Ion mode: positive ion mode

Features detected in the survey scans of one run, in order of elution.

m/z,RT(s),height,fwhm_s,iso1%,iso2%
102.129,713,7.1e0,4,-,-
103.959,713,3.0e0,4,-,-
110.020,714,3.3e1,12,-,-
117.965,714,1.4e1,8,-,-
163.988,714,9.1e0,4,-,-
110.523,714,6.1e0,5,-,-
445.320,714,3.4e1,7,-,-
279.237,714,2.0e1,4,-,-
158.008,714,1.3e1,8,-,-
397.348,714,1.0e1,3,-,-
295.267,714,2.0e0,4,-,-
467.367,715,1.4e1,5,-,-
169.983,715,9.8e0,4,-,-
441.365,715,9.2e0,4,-,-
455.377,715,8.1e0,4,-,-
114.013,715,6.1e0,5,-,-
143.967,715,2.5e1,5,-,-
313.241,715,2.3e1,3,-,-
423.338,715,2.2e1,4,-,-
241.895,715,1.8e1,4,-,-
358.267,715,7.1e0,3,-,-
108.957,715,6.1e0,4,-,-
244.907,715,4.1e0,3,-,-
396.343,716,3.2e1,3,-,-
140.949,716,5.4e0,5,-,-
130.973,716,1.8e1,7,-,-
199.994,716,5.1e0,4,-,-
423.349,717,1.9e1,5,-,-
115.966,717,1.9e1,3,-,-
402.303,717,1.4e1,6,-,-
337.306,717,9.1e0,4,-,-
424.371,718,2.7e1,6,-,-
140.999,718,1.8e1,7,-,-
433.248,718,1.4e1,8,-,-
101.012,718,9.1e0,6,-,-
228.200,718,3.0e0,3,-,-
158.011,719,7.1e0,5,-,-
138.990,719,1.1e1,2,-,-
587.440,719,3.0e0,3,-,-
137.966,720,8.5e0,4,-,-
110.524,720,6.1e0,6,-,-
139.020,720,3.0e0,4,-,-
242.893,721,5.1e0,5,-,-
223.995,721,1.2e1,6,-,-
125.968,721,1.2e1,3,-,-
171.155,721,3.0e0,6,-,-
108.023,722,3.0e0,6,-,-
498.420,722,1.7e1,7,-,-
467.368,722,9.4e0,6,-,-
101.508,722,8.1e0,8,-,-
112.520,723,1.9e1,9,-,-
512.417,724,4.1e0,4,-,-
468.398,724,1.4e1,4,-,-
102.095,724,4.1e0,4,-,-
100.013,725,1.3e1,23,-,-
114.019,725,6.1e0,10,-,-
314.244,725,5.1e0,3,-,-
547.418,725,3.0e0,5,-,-
185.983,725,3.0e0,5,-,-
165.993,725,9.7e0,5,-,-
100.956,725,7.3e0,3,-,-
109.025,725,3.0e0,6,-,-
112.588,725,3.0e0,3,-,-
138.982,726,1.0e1,4,-,-
149.025,726,2.0e0,5,-,-
449.310,726,7.1e0,2,-,-
287.899,726,4.1e0,5,-,-
124.088,726,2.0e0,5,-,-
396.351,727,1.9e1,6,-,-
204.970,727,5.1e0,3,-,-
186.969,727,3.4e1,6,-,-
223.987,727,1.6e1,5,-,-
468.379,727,1.3e1,5,-,-
322.309,727,1.1e1,6,-,-
284.922,728,8.1e0,4,-,-
579.306,728,1.3e1,6,-,-
143.960,729,2.6e1,3,-,-
542.431,729,5.1e0,3,-,-
438.390,729,5.1e0,3,-,-
115.967,729,3.0e1,38,-,-
424.365,729,2.3e1,3,-,-
381.349,729,6.6e0,5,-,-
147.970,729,4.1e0,2,-,-
102.009,729,3.0e0,3,-,-
166.986,730,4.1e0,6,-,-
112.522,730,2.6e1,5,-,-
113.022,730,1.9e1,5,-,-
415.299,730,1.7e1,3,-,-
101.011,730,9.7e0,3,-,-
110.525,730,4.1e0,7,-,-
169.975,731,1.0e1,6,-,-
358.275,731,8.1e0,5,-,-
108.966,731,4.1e0,5,-,-
143.965,731,2.8e1,3,-,-
125.972,731,1.4e1,4,-,-
184.991,732,3.6e1,15,-,-
140.958,732,8.5e0,4,-,-
352.302,732,6.1e0,4,-,-
366.327,732,2.0e1,6,-,-
396.343,732,1.9e1,7,-,-
